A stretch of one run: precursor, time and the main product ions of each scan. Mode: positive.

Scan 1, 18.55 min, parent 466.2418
Product m/z	INTENSITY
67.052	4
71.071	3
79.053	3
81.069	4
93.068	7
95.083	11
103.056	11
107.083	5
109.063	3
109.088	4
112.129	3
131.050	100
132.053	13
135.118	57
136.121	10
149.060	3
151.114	4
153.127	27
154.131	3

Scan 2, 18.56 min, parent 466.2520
Product m/z	INTENSITY
71.046	8
77.031	3
81.071	5
93.070	9
95.084	17
103.054	10
107.083	6
119.081	4
131.050	100
132.054	16
135.116	49
136.117	7
152.115	4
153.128	33
153.193	4
265.139	3
297.109	6

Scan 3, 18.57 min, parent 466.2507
Product m/z	INTENSITY
71.048	2
81.070	5
93.070	8
95.087	13
103.072	3
109.063	8
109.100	3
130.996	3
131.049	100
132.052	18
135.117	38
136.118	8
149.061	3
151.111	6
153.028	3
153.129	14
154.130	3
304.148	3

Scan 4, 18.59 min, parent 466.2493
Product m/z	INTENSITY
71.048	5
93.071	8
95.082	11
103.059	7
107.089	5
109.064	7
131.049	100
132.052	9
135.118	47
136.119	5
151.111	9
151.143	4
152.112	4
153.129	18

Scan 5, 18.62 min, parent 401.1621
Product m/z	INTENSITY
103.053	12
105.075	3
131.050	100
132.055	12

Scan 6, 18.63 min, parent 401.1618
Product m/z	INTENSITY
103.054	17
105.067	4
106.084	4
131.048	100
132.053	15

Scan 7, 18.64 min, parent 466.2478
Product m/z	INTENSITY
77.055	3
93.070	14
94.073	2
95.082	6
103.053	4
109.063	2
131.049	100
132.054	10
135.116	21
149.061	3
151.111	3
153.131	6

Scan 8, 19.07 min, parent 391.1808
Product m/z	INTENSITY
267.071	26
268.060	6
268.091	5
269.073	6
332.009	7
335.127	6
376.259	100
376.390	7

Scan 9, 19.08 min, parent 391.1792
Product m/z	INTENSITY
267.065	49
268.076	20
268.115	8
335.118	10
376.257	100
377.266	11

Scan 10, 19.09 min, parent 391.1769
Product m/z	INTENSITY
119.100	13
267.063	100
268.063	13
293.052	9
293.085	9
294.106	10
323.101	16
323.144	11
335.138	18
376.260	84
377.263	18

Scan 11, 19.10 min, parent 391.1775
Product m/z	INTENSITY
173.131	7
209.139	9
255.074	7
267.065	79
267.176	8
268.069	16
307.126	9
335.108	9
376.255	100

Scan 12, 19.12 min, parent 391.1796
Product m/z	INTENSITY
255.072	9
267.065	75
268.063	17
268.103	6
323.143	6
335.134	10
376.257	100
377.267	9

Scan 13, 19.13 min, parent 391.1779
Product m/z	INTENSITY
83.087	10
184.061	8
267.064	90
268.063	24
269.080	14
293.099	16
300.344	9
335.122	15
376.258	100
377.256	15

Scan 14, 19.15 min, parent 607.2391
Product m/z	INTENSITY
131.053	56
275.200	100
277.203	38
279.135	48
547.227	42
579.296	42

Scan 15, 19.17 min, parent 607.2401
Product m/z	INTENSITY
131.048	98
275.201	45
277.233	33
310.116	33
547.243	100
548.226	62
579.273	76

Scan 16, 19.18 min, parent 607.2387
Product m/z	INTENSITY
131.048	100
255.163	25
277.241	24
346.126	22
511.468	21
547.222	29
579.253	45

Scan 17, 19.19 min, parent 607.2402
Product m/z	INTENSITY
109.118	46
131.047	100
276.199	50
379.178	49
547.224	95
579.247	63
579.339	42
589.490	40

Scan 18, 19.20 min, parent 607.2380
Product m/z	INTENSITY
131.052	82
275.203	100
275.238	69
393.173	45
485.202	50
547.233	46
579.256	80

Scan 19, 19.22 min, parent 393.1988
Product m/z	INTENSITY
131.047	7
165.017	7
269.081	35
270.085	8
289.140	10
289.194	5
376.257	100
377.264	28
391.194	8
393.204	36

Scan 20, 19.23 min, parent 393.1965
Product m/z	INTENSITY
155.004	6
165.020	13
269.083	37
270.121	6
376.256	100
377.260	51
391.190	16

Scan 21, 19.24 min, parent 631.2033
Product m/z	INTENSITY
131.049	100
132.052	12
279.106	14
448.245	4
615.615	4

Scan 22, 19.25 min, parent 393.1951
Product m/z	INTENSITY
131.052	8
165.017	31
166.021	8
224.183	8
233.087	6
269.080	69
270.083	18
271.109	9
290.130	7
291.203	7
330.875	8
337.145	15
376.261	100
377.253	29
391.187	10

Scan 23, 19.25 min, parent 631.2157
Product m/z	INTENSITY
81.071	4
103.052	6
131.048	100
131.099	5
132.053	11
279.100	14
283.181	4
317.189	8
317.232	5
335.128	7
353.121	6
483.217	5
513.264	4

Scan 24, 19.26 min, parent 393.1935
Product m/z	INTENSITY
106.079	6
131.048	19
165.019	46
166.020	5
179.030	7
227.059	5
233.078	12
257.078	5
269.082	100
270.088	19
289.143	24
290.145	14
311.136	8
337.134	12
373.144	5
376.258	83
377.253	17
391.184	5

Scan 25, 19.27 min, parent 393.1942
Product m/z	INTENSITY
89.060	6
109.113	6
131.045	21
138.149	7
146.026	5
152.063	5
165.017	43
179.032	7
207.059	5
224.137	4
227.059	8
233.079	18
234.080	7
247.155	5
257.091	7
259.089	4
267.053	4
269.078	100
270.082	13
271.754	5
288.156	4
289.143	20
302.163	4
325.125	6
326.164	6
337.139	7
376.259	86
377.259	27

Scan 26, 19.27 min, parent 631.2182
Product m/z	INTENSITY
103.053	5
131.049	100
132.050	14
169.123	3
279.094	18
280.115	5
282.188	4
335.129	5
396.773	3
483.182	5
631.226	13

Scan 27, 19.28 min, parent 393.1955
Product m/z	INTENSITY
91.057	4
95.084	3
131.048	12
165.017	35
166.102	3
216.916	4
227.078	4
233.082	6
269.082	100
270.081	20
286.280	3
289.144	14
290.141	6
294.260	3
323.137	3
376.262	48
377.256	7
391.200	4

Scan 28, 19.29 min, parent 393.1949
Product m/z	INTENSITY
69.068	5
81.069	9
91.059	6
131.048	25
135.064	4
159.129	6
163.040	4
165.019	42
219.058	4
233.077	9
233.120	5
257.152	5
269.079	100
270.085	18
271.083	5
283.089	5
289.146	15
289.219	5
325.141	6
337.144	7
376.260	56
377.262	23
391.191	5

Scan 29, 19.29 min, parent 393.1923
Product m/z	INTENSITY
87.049	6
91.052	7
103.053	6
125.134	5
131.048	25
165.018	44
166.004	5
179.033	13
183.025	10
207.070	5
233.090	7
257.083	6
269.080	100
270.085	22
289.139	31
290.146	11
292.258	6
337.156	10
376.260	94
377.262	29

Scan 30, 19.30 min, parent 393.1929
Product m/z	INTENSITY
81.070	8
91.051	7
96.089	6
103.055	4
131.049	23
165.021	24
179.031	5
183.065	4
205.049	6
233.075	5
269.082	100
270.089	13
289.144	19
332.986	4
337.138	10
376.264	60
377.263	11
391.210	7

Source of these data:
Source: Eremophila sargentii
Mass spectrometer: micrOTOF-Q II
Study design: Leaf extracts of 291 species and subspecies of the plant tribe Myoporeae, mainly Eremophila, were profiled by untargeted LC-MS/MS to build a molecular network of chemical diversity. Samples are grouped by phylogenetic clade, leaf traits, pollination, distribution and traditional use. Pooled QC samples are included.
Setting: eremean
Material: leaf extract
Phylogenetic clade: h14
Dataset: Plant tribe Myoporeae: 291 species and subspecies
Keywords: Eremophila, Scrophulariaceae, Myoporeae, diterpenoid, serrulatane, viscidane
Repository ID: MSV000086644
